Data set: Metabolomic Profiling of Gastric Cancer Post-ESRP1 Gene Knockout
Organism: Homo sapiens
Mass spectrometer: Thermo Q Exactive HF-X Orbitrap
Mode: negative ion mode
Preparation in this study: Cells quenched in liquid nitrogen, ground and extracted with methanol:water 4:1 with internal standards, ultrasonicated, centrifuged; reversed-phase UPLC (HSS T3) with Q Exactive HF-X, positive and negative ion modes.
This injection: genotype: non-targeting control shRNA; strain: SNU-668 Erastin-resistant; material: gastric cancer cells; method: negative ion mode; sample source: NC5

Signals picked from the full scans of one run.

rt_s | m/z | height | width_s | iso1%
331 | 228.0242 | 3.1e5 | 2 | -
331 | 112.9845 | 3.2e6 | 2 | -
331 | 226.0272 | 9.3e5 | 3 | -
331 | 182.8854 | 3.2e5 | 17 | -
332 | 89.0075 | 3.2e5 | 72 | -
332 | 82.9708 | 2.4e6 | 21 | -
332 | 182.9762 | 3.1e5 | 27 | -
333 | 772.3364 | 8.1e5 | 3 | -
333 | 108.9009 | 1.8e6 | 7 | -
334 | 196.9433 | 3.2e5 | 27 | -
334 | 91.0059 | 3.2e5 | 11 | -
334 | 211.9461 | 3.3e6 | 30 | -
334 | 210.9493 | 2.8e6 | 32 | -
334 | 259.8625 | 8.2e5 | 31 | -
334 | 87.0076 | 5.4e5 | 11 | -
334 | 130.9826 | 1.8e6 | 30 | -
334 | 244.9637 | 3.2e5 | 21 | -
335 | 112.9845 | 3.5e6 | 7 | -
335 | 302.8279 | 5.1e5 | 19 | -
335 | 186.9240 | 1.4e6 | 32 | -
335 | 170.8324 | 7.1e5 | 43 | -
335 | 168.8492 | 3.0e5 | 10 | -
336 | 112.9221 | 3.4e6 | 65 | -
336 | 108.9008 | 1.6e6 | 3 | -
336 | 273.8857 | 1.2e6 | 38 | 23
336 | 168.8354 | 5.3e5 | 23 | -
336 | 182.9737 | 3.5e5 | 27 | -
336 | 321.2024 | 7.5e5 | 3 | -
336 | 226.8087 | 7.1e5 | 25 | -
336 | 111.9258 | 6.7e5 | 43 | -
336 | 182.8828 | 3.5e5 | 20 | -
336 | 121.9491 | 2.8e5 | 10 | -
337 | 240.0429 | 2.8e6 | 3 | 15
337 | 120.9538 | 2.4e6 | 5 | -
337 | 130.9826 | 1.5e6 | 14 | -
337 | 143.9149 | 4.5e5 | 28 | -
338 | 149.9495 | 3.1e6 | 109 | -
338 | 296.9101 | 1.1e6 | 34 | -
338 | 226.9030 | 1.1e6 | 58 | -
338 | 261.8596 | 1.0e6 | 27 | -
338 | 253.9220 | 4.8e5 | 47 | -
338 | 360.8468 | 3.1e5 | 13 | -
338 | 160.9753 | 2.6e6 | 149 | -
338 | 298.9072 | 6.3e5 | 30 | -
338 | 386.9387 | 5.2e5 | 38 | -
338 | 189.1125 | 4.9e5 | 2 | -
338 | 263.8568 | 4.5e5 | 25 | -
338 | 322.8855 | 3.2e5 | 24 | -
338 | 314.8539 | 3.1e5 | 18 | -
339 | 304.8250 | 4.5e5 | 10 | -
339 | 292.7992 | 3.3e5 | 14 | -
339 | 224.9059 | 1.2e6 | 60 | -
339 | 248.8638 | 9.4e5 | 35 | -
339 | 358.8496 | 5.0e5 | 16 | -
339 | 228.8999 | 4.6e5 | 16 | -
339 | 225.9067 | 3.5e5 | 13 | -
339 | 256.8955 | 3.7e6 | 66 | -
339 | 91.0189 | 9.0e5 | 38 | -
339 | 258.8928 | 6.1e5 | 36 | -
339 | 312.8568 | 4.7e5 | 29 | -
339 | 237.8383 | 4.6e5 | 11 | -
339 | 75.0076 | 4.4e5 | 60 | -
339 | 348.8207 | 3.4e5 | 6 | -
339 | 140.9238 | 2.9e5 | 16 | -
340 | 271.8885 | 3.5e6 | 41 | -
340 | 130.0863 | 1.8e6 | 16 | -
340 | 114.9193 | 9.0e5 | 55 | -
340 | 370.8757 | 4.7e5 | 11 | -
340 | 330.9172 | 4.0e5 | 15 | -
340 | 138.9495 | 3.6e5 | 20 | -
340 | 217.9375 | 3.6e5 | 12 | -
340 | 369.8794 | 3.5e5 | 19 | -
340 | 320.8883 | 3.4e5 | 14 | -
340 | 162.8304 | 2.8e5 | 4 | -
340 | 283.9145 | 9.4e5 | 50 | -
340 | 393.8998 | 3.8e5 | 17 | -
340 | 245.1391 | 3.3e5 | 5 | -
340 | 132.8668 | 1.7e6 | 21 | -
340 | 94.9300 | 7.7e5 | 23 | -
340 | 257.8961 | 7.0e5 | 49 | -
340 | 356.8524 | 4.2e5 | 15 | -
340 | 161.9019 | 3.5e5 | 17 | -
341 | 253.9018 | 3.2e6 | 61 | -
341 | 136.8907 | 1.4e6 | 33 | -
341 | 122.9510 | 1.1e6 | 94 | -
341 | 366.8810 | 8.2e5 | 43 | -
341 | 247.8671 | 8.0e5 | 31 | -
341 | 168.9369 | 3.5e5 | 26 | -
341 | 320.8259 | 2.9e5 | 7 | -
341 | 255.8989 | 2.5e6 | 57 | -
341 | 152.9434 | 1.3e6 | 90 | -
341 | 251.9251 | 7.1e5 | 56 | -
341 | 172.8296 | 4.1e5 | 49 | -
342 | 120.9538 | 2.3e6 | 2 | -
342 | 137.9440 | 8.4e5 | 41 | -
342 | 234.9347 | 7.3e5 | 49 | -
342 | 222.8144 | 5.5e5 | 17 | -
342 | 367.8822 | 4.3e5 | 14 | -
342 | 261.1373 | 4.0e5 | 14 | -
342 | 377.9110 | 3.8e5 | 21 | -
